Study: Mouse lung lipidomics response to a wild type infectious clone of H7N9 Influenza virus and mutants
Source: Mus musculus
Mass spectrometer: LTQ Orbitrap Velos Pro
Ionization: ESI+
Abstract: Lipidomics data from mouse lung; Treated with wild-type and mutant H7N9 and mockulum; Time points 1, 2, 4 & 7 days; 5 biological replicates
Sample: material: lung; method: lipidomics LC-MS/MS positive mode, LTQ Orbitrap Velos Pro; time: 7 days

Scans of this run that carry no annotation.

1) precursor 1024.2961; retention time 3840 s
1) [419.2779 11]
2) [489.3681 16]
3) [608.4504 11]
4) [644.4506 10]
5) [653.9441 14]
6) [729.7999 13]
7) [766.9032 12]
8) [835.8691 15]
9) [840.9966 14]
10) [883.0745 10]
11) [947.2799 16]
12) [962.1761 20]
13) [964.0206 23]
14) [964.8605 19]
15) [966.0931 15]
16) [992.2621 16]
17) [1006.1179 100]
18) [1006.9038 51]

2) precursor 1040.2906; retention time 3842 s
1) [433.2797 21]
2) [461.3686 28]
3) [583.3829 17]
4) [656.6305 15]
5) [738.6423 17]
6) [824.6614 18]
7) [835.7169 37]
8) [836.8569 14]
9) [922.0099 16]
10) [960.0251 17]
11) [968.0360 22]
12) [977.3717 15]
13) [980.0137 20]
14) [991.3978 27]
15) [996.1829 27]
16) [1004.8885 20]
17) [1022.0310 100]
18) [1023.0907 31]

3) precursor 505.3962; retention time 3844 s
1) [221.1050 11]
2) [280.9996 56]
3) [282.0085 33]
4) [283.0399 61]
5) [284.0558 7]
6) [341.2966 25]
7) [343.0761 19]
8) [415.2937 7]
9) [417.1098 21]
10) [442.3527 8]
11) [445.4691 19]
12) [459.5121 16]
13) [460.4192 32]
14) [469.5069 10]
15) [470.2607 7]
16) [486.5171 7]
17) [487.5629 100]
18) [488.5721 24]

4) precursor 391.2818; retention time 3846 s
1) [113.0741 30]
2) [148.9922 94]
3) [166.9795 20]
4) [261.0403 19]
5) [279.1334 100]
6) [373.3760 10]

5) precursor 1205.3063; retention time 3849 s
1) [267.2195 25]
2) [283.0777 26]
3) [327.0239 54]
4) [328.0306 24]
5) [341.9033 29]
6) [355.1821 37]
7) [357.0030 39]
8) [371.9795 59]
9) [429.4020 100]
10) [445.2562 89]
11) [446.1890 23]
12) [447.1727 38]
13) [621.5375 33]
14) [640.6266 31]
15) [827.9806 31]
16) [839.8297 53]
17) [950.6986 33]
18) [1188.3073 69]

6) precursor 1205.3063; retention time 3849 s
1) [249.0395 36]
2) [281.1035 40]
3) [325.0507 30]
4) [342.0838 60]
5) [355.0708 100]
6) [355.8780 30]
7) [371.2678 73]
8) [429.3172 74]
9) [430.2697 45]
10) [445.1548 56]
11) [519.2301 30]
12) [965.9305 50]
13) [970.9882 34]
14) [1041.1616 58]
15) [1093.2615 83]
16) [1187.0923 57]
17) [1188.2057 54]
18) [1196.5031 57]

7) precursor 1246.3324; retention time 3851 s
1) [614.6166 26]
2) [719.7855 36]
3) [801.8099 33]
4) [836.6974 23]
5) [850.3385 30]
6) [879.0067 40]
7) [885.0277 42]
8) [895.1932 32]
9) [1028.8988 40]
10) [1052.9850 48]
11) [1058.0771 26]
12) [1081.1479 46]
13) [1083.0693 28]
14) [1106.8108 36]
15) [1148.1390 48]
16) [1188.9028 70]
17) [1204.2632 67]
18) [1229.5112 100]

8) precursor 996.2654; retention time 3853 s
1) [237.0386 100]
2) [266.9693 5]
3) [281.0533 6]
4) [311.0573 17]
5) [341.0619 4]
6) [355.0580 11]
7) [371.0811 9]
8) [385.0937 7]
9) [429.1918 8]
10) [445.1841 8]
11) [459.2602 4]
12) [503.2046 8]
13) [533.0795 5]
14) [607.2263 8]

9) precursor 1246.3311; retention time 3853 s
1) [448.2120 24]
2) [622.2397 22]
3) [633.3778 22]
4) [651.5660 28]
5) [681.7076 36]
6) [728.1776 23]
7) [824.9124 29]
8) [835.2496 28]
9) [854.5424 33]
10) [908.9224 44]
11) [974.8190 35]
12) [1148.0654 24]
13) [1169.4304 29]
14) [1187.3151 54]
15) [1188.8743 56]
16) [1203.3538 35]
17) [1228.3324 100]
18) [1229.1298 30]

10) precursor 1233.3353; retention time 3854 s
1) [355.2251 59]
2) [356.0414 27]
3) [429.2029 35]
4) [445.2198 45]
5) [446.1193 30]
6) [820.9510 28]
7) [842.7402 35]
8) [853.8268 28]
9) [922.7925 30]
10) [924.6593 88]
11) [991.9329 39]
12) [1147.7877 50]
13) [1158.6752 42]
14) [1173.3903 55]
15) [1174.1034 76]
16) [1197.6694 31]
17) [1204.2417 36]
18) [1215.2327 100]

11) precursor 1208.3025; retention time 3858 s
1) [355.1645 63]
2) [371.1695 100]
3) [372.0425 56]
4) [429.2199 77]
5) [431.1817 75]
6) [447.1548 41]
7) [449.1318 42]
8) [864.5251 48]
9) [868.0652 61]
10) [955.6622 39]
11) [956.3712 75]
12) [1021.8240 41]
13) [1050.3135 43]
14) [1118.8202 43]
15) [1130.1327 44]
16) [1179.1075 50]
17) [1190.2218 98]
18) [1191.0720 58]

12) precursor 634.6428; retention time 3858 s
1) [252.2675 12]
2) [253.2708 12]
3) [264.2675 90]
4) [265.2708 100]
5) [266.2741 25]
6) [268.2987 52]
7) [282.2780 22]
8) [283.2812 24]
9) [284.2841 6]
10) [286.3090 9]
11) [615.6227 5]
12) [616.6358 31]
13) [634.6422 5]

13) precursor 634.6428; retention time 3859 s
1) [265.2938 45]
2) [266.2839 5]
3) [268.3359 6]
4) [282.3008 5]
5) [283.2965 5]
6) [369.4540 5]
7) [603.7846 15]
8) [604.7474 4]
9) [615.7626 100]
10) [616.6223 40]

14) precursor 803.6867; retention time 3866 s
1) [184.0039 100]
2) [184.9738 15]
3) [186.0098 5]
4) [662.7496 16]
5) [784.7925 9]
6) [785.7926 16]

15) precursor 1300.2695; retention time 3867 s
1) [355.0765 38]
2) [595.0024 37]
3) [645.6384 36]
4) [700.7916 37]
5) [721.8352 52]
6) [811.6624 38]
7) [992.6559 38]
8) [1006.1241 41]
9) [1044.6036 59]
10) [1081.9275 59]
11) [1169.7437 36]
12) [1180.0087 36]
13) [1219.4856 38]
14) [1240.0070 93]
15) [1241.0165 48]
16) [1255.1454 43]
17) [1256.0448 74]
18) [1282.3423 100]

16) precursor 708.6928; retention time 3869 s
1) [184.0718 35]
2) [185.0756 6]
3) [439.1956 6]
4) [495.2629 59]
5) [551.3245 100]
6) [607.3867 74]
7) [663.4468 13]

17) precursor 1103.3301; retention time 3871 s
1) [163.0591 5]
2) [223.0622 12]
3) [237.0776 100]
4) [238.0782 35]
5) [239.0743 20]

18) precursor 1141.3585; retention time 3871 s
1) [478.3927 28]
2) [520.5356 24]
3) [543.5408 40]
4) [655.3296 39]
5) [690.4125 32]
6) [766.5210 58]
7) [836.0260 22]
8) [912.3149 27]
9) [1011.2698 21]
10) [1011.9817 40]
11) [1033.9465 26]
12) [1047.8965 26]
13) [1080.0200 45]
14) [1081.0009 42]
15) [1099.8268 24]
16) [1106.2213 50]
17) [1124.1248 100]
18) [1125.1245 73]

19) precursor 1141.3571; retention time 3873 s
1) [534.3490 21]
2) [539.3507 37]
3) [580.1501 28]
4) [822.0225 20]
5) [837.3811 20]
6) [858.7197 36]
7) [910.9623 53]
8) [951.1710 20]
9) [1006.4523 52]
10) [1022.8116 20]
11) [1025.1329 35]
12) [1040.0146 28]
13) [1079.1937 24]
14) [1081.4565 31]
15) [1096.4510 36]
16) [1106.0154 57]
17) [1123.0897 100]
18) [1124.0227 70]

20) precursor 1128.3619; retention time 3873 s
1) [342.2888 10]
2) [429.0096 8]
3) [443.3035 10]
4) [498.3486 11]
5) [501.3885 12]
6) [506.5972 6]
7) [525.3842 10]
8) [623.4367 7]
9) [907.2712 9]
10) [1037.9891 11]
11) [1042.1224 8]
12) [1051.5072 53]
13) [1052.3948 100]
14) [1069.2682 11]
15) [1070.1284 10]
16) [1083.9883 12]
17) [1084.7690 8]
18) [1111.1466 8]

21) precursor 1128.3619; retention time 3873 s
1) [237.0652 8]
2) [527.5005 6]
3) [651.8851 6]
4) [669.3297 5]
5) [681.0462 5]
6) [807.8807 5]
7) [829.4019 10]
8) [853.6367 6]
9) [872.5194 5]
10) [956.0555 6]
11) [1050.8052 37]
12) [1051.4673 100]
13) [1052.4729 7]
14) [1076.9644 6]
15) [1083.8738 7]
16) [1109.1152 6]
17) [1110.4004 9]
18) [1112.0498 8]

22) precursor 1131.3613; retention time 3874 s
1) [503.3938 7]
2) [534.1833 11]
3) [549.3754 7]
4) [575.4056 7]
5) [608.2513 7]
6) [661.5334 15]
7) [851.8541 7]
8) [959.0223 12]
9) [995.0405 8]
10) [996.2289 13]
11) [999.3201 7]
12) [1017.8856 13]
13) [1053.6317 21]
14) [1054.4951 100]
15) [1068.5109 8]
16) [1069.3209 9]
17) [1082.4551 11]
18) [1114.2400 12]

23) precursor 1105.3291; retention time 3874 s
1) [163.0595 7]
2) [223.0622 6]
3) [237.0780 100]
4) [238.0785 48]
5) [239.0746 47]
6) [240.0755 13]
7) [311.0960 5]
8) [313.0935 4]

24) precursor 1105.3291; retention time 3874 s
1) [1054.8098 5]
2) [1055.6885 19]
3) [1056.3345 100]

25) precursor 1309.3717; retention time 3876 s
1) [341.0044 11]
2) [355.1481 10]
3) [356.1070 6]
4) [371.2274 6]
5) [372.0728 5]
6) [429.0854 4]
7) [430.1047 13]
8) [503.1306 11]
9) [914.9640 6]
10) [948.9362 8]
11) [965.6315 10]
12) [1001.9642 14]
13) [1166.6405 11]
14) [1244.3221 7]
15) [1260.1033 100]
16) [1260.7115 35]
17) [1273.5536 14]
18) [1279.7190 11]

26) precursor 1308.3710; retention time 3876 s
1) [280.9779 16]
2) [325.0825 7]
3) [341.0974 7]
4) [355.1224 13]
5) [429.0505 20]
6) [445.1887 15]
7) [710.6830 10]
8) [911.5549 8]
9) [916.6302 7]
10) [948.0662 7]
11) [1055.0532 12]
12) [1222.8219 7]
13) [1226.1683 12]
14) [1249.9996 8]
15) [1258.5129 14]
16) [1259.4342 100]
17) [1273.5858 19]
18) [1290.1694 22]

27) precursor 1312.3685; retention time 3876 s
1) [328.1561 8]
2) [355.0495 7]
3) [357.1306 35]
4) [430.1111 28]
5) [721.6862 6]
6) [742.5311 11]
7) [804.7927 20]
8) [817.8646 20]
9) [873.8148 17]
10) [980.1256 18]
11) [1012.1301 22]
12) [1252.2443 10]
13) [1262.7607 37]
14) [1263.4661 100]
15) [1277.4771 25]
16) [1294.2756 29]
17) [1295.0576 7]

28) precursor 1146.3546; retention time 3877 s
1) [268.9795 33]
2) [299.0831 30]
3) [355.0585 55]
4) [371.1413 34]
5) [429.0874 69]
6) [430.1827 54]
7) [445.1993 41]
8) [447.3083 44]
9) [592.2959 30]
10) [845.3821 44]
11) [866.0227 32]
12) [965.2156 36]
13) [1066.7916 30]
14) [1069.2979 100]
15) [1087.1169 65]
16) [1096.2384 37]
17) [1102.1766 31]
18) [1116.1176 33]

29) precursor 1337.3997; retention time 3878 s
1) [281.1257 13]
2) [355.1646 100]
3) [356.1158 11]
4) [357.2153 17]
5) [372.0182 14]
6) [429.2193 38]
7) [430.1726 47]
8) [431.1860 41]
9) [502.8333 23]
10) [577.2815 11]
11) [729.6350 14]
12) [737.6147 11]
13) [801.4039 11]
14) [905.1371 12]
15) [1134.1449 16]
16) [1245.1641 11]
17) [1261.3896 86]
18) [1275.3572 32]

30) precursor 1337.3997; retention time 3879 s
1) [281.0870 35]
2) [324.9498 29]
3) [326.1109 26]
4) [327.0779 16]
5) [341.0497 95]
6) [341.8261 20]
7) [355.1229 100]
8) [429.0860 73]
9) [430.0396 30]
10) [444.3376 23]
11) [445.3486 27]
12) [446.2655 18]
13) [503.1602 48]
14) [1011.0527 16]
15) [1052.3654 26]
16) [1260.5062 62]
17) [1274.4978 97]
18) [1319.7239 28]

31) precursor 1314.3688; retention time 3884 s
1) [1265.3582 100]
2) [1279.3160 67]

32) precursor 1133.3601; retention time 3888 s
1) [429.9686 11]
2) [503.8683 11]
3) [521.2658 14]
4) [550.3981 14]
5) [551.5301 13]
6) [805.6993 11]
7) [877.8278 11]
8) [916.8198 14]
9) [936.0043 13]
10) [971.0615 16]
11) [1028.6792 10]
12) [1055.6223 18]
13) [1056.3447 100]
14) [1084.4270 23]
15) [1098.1082 20]
16) [1115.1945 35]
17) [1116.1396 20]
18) [1116.8669 11]

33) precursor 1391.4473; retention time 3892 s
1) [679.2580 19]
2) [808.4569 32]
3) [840.8680 12]
4) [914.7788 18]
5) [1067.1605 47]
6) [1188.9420 22]
7) [1208.2340 47]
8) [1267.0583 14]
9) [1289.1610 44]
10) [1331.5177 100]
11) [1333.0780 22]
12) [1347.4894 26]
13) [1373.3583 24]
14) [1373.9906 50]

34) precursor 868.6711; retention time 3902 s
1) [183.9925 100]
2) [184.8196 6]
3) [613.5819 4]
4) [683.6632 22]
5) [727.7592 6]
6) [783.7419 5]
7) [809.7251 5]
8) [810.7100 4]
9) [849.9105 5]
10) [850.8508 14]

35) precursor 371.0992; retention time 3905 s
1) [116.9673 14]
2) [195.0346 100]
3) [266.9973 4]
4) [268.9480 8]
5) [285.0078 27]
6) [310.9947 10]
7) [329.0053 11]
8) [353.0414 4]
9) [355.0674 30]

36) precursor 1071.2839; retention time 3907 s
1) [223.0619 6]
2) [237.0775 100]
3) [238.0777 20]
4) [239.0739 14]

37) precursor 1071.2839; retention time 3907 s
1) [237.0659 100]
2) [238.0217 30]
3) [239.0110 24]
4) [281.1122 8]
5) [311.1155 13]
6) [312.1548 7]
7) [341.1442 8]
8) [355.0956 16]
9) [357.1310 7]
10) [371.2085 6]
11) [385.1571 7]
12) [387.1888 6]
13) [429.1748 10]
14) [445.1631 9]
15) [447.2644 6]
16) [461.2151 6]
17) [504.1906 6]
18) [609.3088 13]

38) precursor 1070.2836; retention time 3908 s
1) [237.0101 100]
2) [266.9258 5]
3) [281.1005 8]
4) [311.0749 17]
5) [340.9962 8]
6) [355.0333 22]
7) [371.1011 13]
8) [385.0735 10]
9) [429.0733 15]
10) [445.1525 9]
11) [459.1978 9]
12) [503.0945 5]
13) [533.2007 5]
14) [607.1579 11]
15) [681.1676 8]
16) [755.3512 8]

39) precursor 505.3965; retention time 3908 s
1) [221.1700 6]
2) [280.9809 14]
3) [282.1318 8]
4) [283.1806 30]
5) [341.4063 5]
6) [406.4552 7]
7) [417.2558 9]
8) [431.4544 6]
9) [442.4078 11]
10) [445.4093 19]
11) [447.3865 15]
12) [459.5070 11]
13) [460.3493 43]
14) [487.4348 100]
15) [488.4712 25]
16) [489.2404 6]
17) [496.2968 8]
18) [496.9391 6]

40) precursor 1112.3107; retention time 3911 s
1) [501.3666 31]
2) [784.0963 75]
3) [800.5448 37]
4) [817.6741 34]
5) [824.7010 34]
6) [831.7717 46]
7) [841.8558 33]
8) [854.2434 44]
9) [902.9659 32]
10) [1049.4044 38]
11) [1051.0594 32]
12) [1069.2251 100]
13) [1077.0754 64]
14) [1079.0112 53]
15) [1094.7905 81]
16) [1095.5603 91]
17) [1096.2366 83]
18) [1104.5409 57]

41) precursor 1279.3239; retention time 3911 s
1) [282.9443 22]
2) [342.0329 35]
3) [355.1166 100]
4) [371.0309 34]
5) [372.2561 23]
6) [373.1803 20]
7) [415.1929 24]
8) [429.2692 47]
9) [430.2279 27]
10) [445.2376 35]
11) [505.0846 28]
12) [546.5278 28]
13) [648.3696 25]
14) [653.5349 25]
15) [884.7902 27]
16) [890.8307 20]
17) [1027.8026 25]
18) [1262.2158 49]

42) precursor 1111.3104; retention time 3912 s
1) [445.8482 15]
2) [575.5255 14]
3) [725.8070 16]
4) [811.6870 17]
5) [838.8265 54]
6) [949.8518 18]
7) [962.2310 19]
8) [998.2394 22]
9) [1050.1704 21]
10) [1052.2043 49]
11) [1054.1232 16]
12) [1066.0657 21]
13) [1066.9017 20]
14) [1076.2808 14]
15) [1078.9608 14]
16) [1082.8494 17]
17) [1093.0690 84]
18) [1094.1899 100]

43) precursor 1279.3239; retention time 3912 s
1) [281.0372 20]
2) [324.9781 32]
3) [342.0827 40]
4) [355.1822 100]
5) [356.3831 40]
6) [371.1815 64]
7) [372.1923 23]
8) [429.2194 27]
9) [430.2049 73]
10) [445.1867 25]
11) [446.2406 61]
12) [503.1793 50]
13) [519.1705 51]
14) [732.6842 44]
15) [887.5200 23]
16) [1219.2466 23]
17) [1220.2202 29]
18) [1261.3676 29]

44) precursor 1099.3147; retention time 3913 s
1) [522.4454 24]
2) [707.6027 28]
3) [708.8475 26]
4) [710.5393 17]
5) [837.9246 37]
6) [846.2358 15]
7) [890.6630 18]
8) [1011.2206 21]
9) [1011.8772 15]
10) [1022.4174 32]
11) [1039.1471 38]
12) [1039.8971 21]
13) [1041.1156 23]
14) [1045.4368 16]
15) [1054.4069 19]
16) [1063.0077 17]
17) [1081.0769 100]
18) [1082.2236 19]

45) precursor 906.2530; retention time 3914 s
1) [149.0440 51]
2) [167.0543 11]
3) [221.0829 63]
4) [225.0415 42]
5) [239.0933 31]
6) [266.9969 5]
7) [281.0495 37]
8) [285.0079 37]
9) [295.1013 5]
10) [299.0600 50]
11) [341.0159 54]
12) [344.9738 10]
13) [355.0677 100]
14) [359.0265 90]
15) [400.9825 14]
16) [415.0343 17]
17) [418.9932 8]
18) [429.0862 32]

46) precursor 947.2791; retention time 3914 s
1) [371.2787 33]
2) [553.5466 27]
3) [602.0619 21]
4) [617.6125 27]
5) [625.5020 27]
6) [642.6331 22]
7) [645.8455 69]
8) [663.5118 24]
9) [665.7174 39]
10) [761.9009 34]
11) [805.8989 24]
12) [819.6079 38]
13) [855.8518 47]
14) [865.5883 23]
15) [884.0186 100]
16) [887.1215 57]
17) [929.0277 62]
18) [929.8616 55]

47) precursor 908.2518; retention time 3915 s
1) [149.0440 80]
2) [221.0828 84]
3) [225.0414 59]
4) [239.0933 39]
5) [281.0494 48]
6) [285.0078 37]
7) [299.0600 56]
8) [341.0158 59]
9) [342.0164 23]
10) [343.0138 28]
11) [355.0675 100]
12) [356.0686 46]
13) [357.0655 54]
14) [359.0265 90]
15) [360.0272 40]
16) [361.0242 47]
17) [429.0863 25]
18) [431.0840 24]

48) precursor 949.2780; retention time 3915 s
1) [357.2391 26]
2) [511.3238 22]
3) [575.5255 30]
4) [577.4492 41]
5) [589.6737 54]
6) [621.5062 31]
7) [653.7936 22]
8) [765.7209 35]
9) [791.7939 23]
10) [797.9171 30]
11) [838.5981 34]
12) [839.3104 36]
13) [859.8838 70]
14) [864.7207 100]
15) [889.6544 30]
16) [903.9436 30]
17) [931.2574 39]
18) [931.9614 54]

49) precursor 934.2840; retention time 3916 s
1) [355.1804 29]
2) [429.1718 29]
3) [578.6663 40]
4) [605.5403 32]
5) [606.6147 56]
6) [614.6045 28]
7) [631.7546 30]
8) [632.5607 69]
9) [633.5922 33]
10) [651.5474 22]
11) [870.8096 100]
12) [871.8541 28]
13) [874.8070 47]
14) [888.9253 49]
15) [898.0767 22]
16) [899.0208 23]
17) [915.9863 90]
18) [916.8710 67]

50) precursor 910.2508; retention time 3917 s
1) [149.0439 87]
2) [221.0828 77]
3) [223.0793 38]
4) [225.0414 53]
5) [239.0932 38]
6) [281.0494 32]
7) [283.0464 33]
8) [285.0075 35]
9) [299.0598 46]
10) [301.0570 37]
11) [341.0150 38]
12) [343.0132 49]
13) [355.0676 69]
14) [356.0683 49]
15) [357.0657 100]
16) [359.0275 56]
17) [360.0266 45]
18) [361.0237 79]

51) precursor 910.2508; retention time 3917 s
1) [281.0999 11]
2) [283.0683 10]
3) [341.0488 16]
4) [342.0375 17]
5) [343.0173 23]
6) [344.0422 8]
7) [355.0767 31]
8) [356.1044 32]
9) [357.0882 47]
10) [358.1017 17]
11) [359.0869 15]
12) [429.1288 41]
13) [430.1307 52]
14) [431.1033 100]
15) [432.1238 49]
16) [433.1177 46]
17) [505.2525 10]
18) [893.2185 15]

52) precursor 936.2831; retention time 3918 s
1) [289.9739 25]
2) [294.2342 22]
3) [305.9845 29]
4) [606.5764 23]
5) [634.5848 100]
6) [638.2960 22]
7) [655.7239 22]
8) [684.3414 21]
9) [825.6490 24]
10) [861.8993 26]
11) [862.8508 25]
12) [872.7803 24]
13) [875.7852 36]
14) [876.7847 61]
15) [891.1730 32]
16) [900.9398 30]
17) [918.0598 82]
18) [918.9137 51]

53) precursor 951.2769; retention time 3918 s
1) [347.1196 83]
2) [353.3572 59]
3) [355.1965 40]
4) [415.3313 72]
5) [555.5251 49]
6) [648.4224 38]
7) [699.9543 49]
8) [731.7118 81]
9) [772.0066 47]
10) [779.9258 80]
11) [811.4329 69]
12) [812.9353 50]
13) [818.8011 79]
14) [887.9017 65]
15) [892.0293 54]
16) [919.6993 61]
17) [924.6832 67]
18) [934.0494 100]

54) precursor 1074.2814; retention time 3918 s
1) [223.0622 17]
2) [224.0611 4]
3) [225.0569 5]
4) [237.0778 100]
5) [238.0784 39]
6) [239.0745 43]
7) [240.0765 5]
8) [283.0435 5]

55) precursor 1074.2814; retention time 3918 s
1) [237.0961 100]
2) [238.0763 54]
3) [239.0967 53]
4) [240.1040 13]
5) [311.1703 21]
6) [312.2407 8]
7) [355.1488 12]
8) [357.0810 20]
9) [371.2340 8]
10) [385.1858 10]
11) [429.0968 10]
12) [431.1395 14]
13) [445.2272 9]
14) [535.1718 10]
15) [684.2496 9]
16) [1041.3251 7]
17) [1042.2996 10]
18) [1056.9768 7]

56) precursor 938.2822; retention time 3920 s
1) [306.0798 100]
2) [307.0188 23]
3) [639.5531 25]
4) [640.4663 20]
5) [653.6299 22]
6) [655.0267 24]
7) [655.8860 15]
8) [819.8245 18]
9) [820.8225 14]
10) [835.7587 25]
11) [836.7513 18]
12) [877.8616 18]
13) [878.7373 33]
14) [879.8119 25]
15) [901.9077 28]
16) [902.8127 15]
17) [919.7120 51]
18) [920.6665 92]

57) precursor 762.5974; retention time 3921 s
1) [184.0209 100]
2) [185.0266 4]
3) [463.3981 16]
4) [465.4348 21]
5) [491.4397 11]
6) [573.5602 11]
7) [577.5748 5]
8) [601.5775 24]
9) [621.6519 4]
10) [663.5172 12]
11) [745.6821 21]

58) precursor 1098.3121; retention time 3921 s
1) [429.1315 17]
2) [706.6276 59]
3) [707.6375 88]
4) [809.6976 14]
5) [892.5425 15]
6) [995.9963 13]
7) [1013.9945 16]
8) [1021.0580 16]
9) [1036.9038 16]
10) [1038.0796 36]
11) [1038.8197 14]
12) [1040.1189 23]
13) [1041.0613 15]
14) [1062.0497 26]
15) [1062.9573 24]
16) [1080.2493 100]
17) [1081.1676 23]
18) [1082.2638 14]

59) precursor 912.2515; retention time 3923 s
1) [149.0438 76]
2) [151.0404 42]
3) [221.0826 66]
4) [223.0794 55]
5) [225.0412 45]
6) [227.0375 38]
7) [287.0052 42]
8) [301.0573 50]
9) [343.0132 59]
10) [355.0671 34]
11) [356.0680 40]
12) [357.0651 93]
13) [358.0658 63]
14) [359.0581 51]
15) [360.0271 42]
16) [361.0241 100]
17) [362.0244 58]
18) [363.0214 47]

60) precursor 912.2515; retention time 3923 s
1) [283.0583 19]
2) [342.0405 16]
3) [343.0164 29]
4) [344.0344 20]
5) [345.0253 19]
6) [355.1089 21]
7) [356.1183 26]
8) [357.0827 63]
9) [358.0959 43]
10) [359.1534 40]
11) [429.1609 18]
12) [430.1616 32]
13) [431.1196 100]
14) [432.1311 81]
15) [433.1447 100]
16) [434.1094 35]
17) [435.1391 20]
18) [895.1459 28]

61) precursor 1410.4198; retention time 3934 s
1) [600.7484 15]
2) [811.7286 9]
3) [876.5045 10]
4) [962.1636 23]
5) [1044.8425 22]
6) [1191.8145 22]
7) [1280.2672 20]
8) [1296.3408 6]
9) [1308.1174 21]
10) [1355.8427 9]
11) [1392.2861 41]
12) [1410.4083 100]

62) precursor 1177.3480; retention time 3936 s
1) [163.0597 5]
2) [223.0628 8]
3) [237.0776 100]
4) [238.0779 32]
5) [239.0742 18]
6) [311.0957 4]

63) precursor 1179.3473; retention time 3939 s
1) [98.0497 5]
2) [100.0134 6]
3) [149.0437 6]
4) [223.0629 15]
5) [224.0602 6]
6) [225.0573 6]
7) [237.0774 100]
8) [238.0780 40]
9) [239.0740 43]
10) [240.0770 12]
11) [338.2713 6]
12) [390.1001 7]
13) [638.0834 5]
14) [721.1890 7]
15) [986.9809 7]
16) [1048.0173 7]
17) [1098.5404 7]
18) [1142.3770 7]

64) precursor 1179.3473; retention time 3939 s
1) [1128.7559 5]
2) [1129.5991 25]
3) [1130.3691 100]

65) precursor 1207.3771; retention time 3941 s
1) [554.5752 17]
2) [557.5320 25]
3) [578.5864 19]
4) [580.6249 25]
5) [582.4581 22]
6) [624.5276 25]
7) [683.0552 20]
8) [743.0288 22]
9) [756.7119 20]
10) [838.8807 26]
11) [955.5861 41]
12) [1090.1035 22]
13) [1130.2977 100]
14) [1146.4818 42]
15) [1152.7501 17]
16) [1173.3287 25]
17) [1177.7443 17]
18) [1189.0947 39]

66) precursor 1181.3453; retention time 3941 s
1) [106.8527 6]
2) [133.9188 7]
3) [136.9411 6]
4) [163.0604 9]
5) [177.8599 5]
6) [179.8453 7]
7) [227.1025 6]
8) [237.0775 100]
9) [238.0776 56]
10) [239.0743 70]
11) [240.0748 21]
12) [241.0696 8]
13) [313.0920 13]
14) [511.9057 6]
15) [841.6149 7]
16) [848.3304 5]
17) [1016.2926 7]
18) [1105.6847 7]

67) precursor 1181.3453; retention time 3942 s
1) [1132.2861 100]

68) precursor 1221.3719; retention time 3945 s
1) [281.2707 11]
2) [431.1832 32]
3) [445.1353 42]
4) [504.1342 19]
5) [520.0465 7]
6) [593.7388 24]
7) [600.5358 11]
8) [783.5631 18]
9) [838.7186 41]
10) [905.6868 60]
11) [937.7153 24]
12) [959.9186 38]
13) [1108.2571 18]
14) [1160.0702 42]
15) [1177.3689 44]
16) [1203.4916 100]
17) [1204.1471 25]

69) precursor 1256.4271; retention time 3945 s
1) [649.6045 15]
2) [815.8309 14]
3) [837.8898 17]
4) [940.4871 45]
5) [941.2726 19]
6) [1024.2034 14]
7) [1037.2527 17]
8) [1073.2393 15]
9) [1073.8982 22]
10) [1082.0314 24]
11) [1123.2812 23]
12) [1160.0521 19]
13) [1196.2035 54]
14) [1197.1278 100]
15) [1198.0643 46]
16) [1238.2858 91]
17) [1239.1323 41]
18) [1247.4745 15]

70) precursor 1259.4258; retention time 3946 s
1) [635.6671 29]
2) [641.7005 34]
3) [702.6196 25]
4) [744.2284 42]
5) [798.5542 24]
6) [855.3136 22]
7) [947.0477 47]
8) [1097.8335 22]
9) [1112.6729 22]
10) [1147.1621 38]
11) [1171.1570 46]
12) [1199.4213 23]
13) [1200.1023 77]
14) [1200.9795 22]
15) [1213.1650 32]
16) [1216.1721 38]
17) [1241.4438 78]
18) [1242.2125 100]

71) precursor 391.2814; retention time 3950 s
1) [113.1115 33]
2) [148.9968 100]
3) [167.0602 20]
4) [261.0903 22]
5) [279.1506 96]
6) [373.3148 10]

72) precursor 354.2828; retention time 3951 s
1) [103.0616 100]
2) [175.0808 70]
3) [266.9672 8]
4) [337.2479 31]

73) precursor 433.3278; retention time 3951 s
1) [85.0965 36]
2) [127.0516 56]
3) [141.0660 74]
4) [149.0461 20]
5) [210.9514 6]
6) [275.0584 100]
7) [289.1653 98]
8) [293.1465 30]
9) [307.1365 27]
10) [318.9139 6]
11) [320.9034 55]
12) [322.9025 39]
13) [345.0163 9]
14) [414.4602 5]
15) [415.3629 21]
16) [416.3576 7]

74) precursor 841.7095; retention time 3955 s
1) [183.9882 84]
2) [655.6639 7]
3) [656.6317 54]
4) [657.7113 4]
5) [756.6017 14]
6) [780.6957 14]
7) [781.6790 100]
8) [782.6975 32]
9) [794.6554 6]
10) [822.9401 6]
11) [823.8202 34]
12) [824.7595 5]
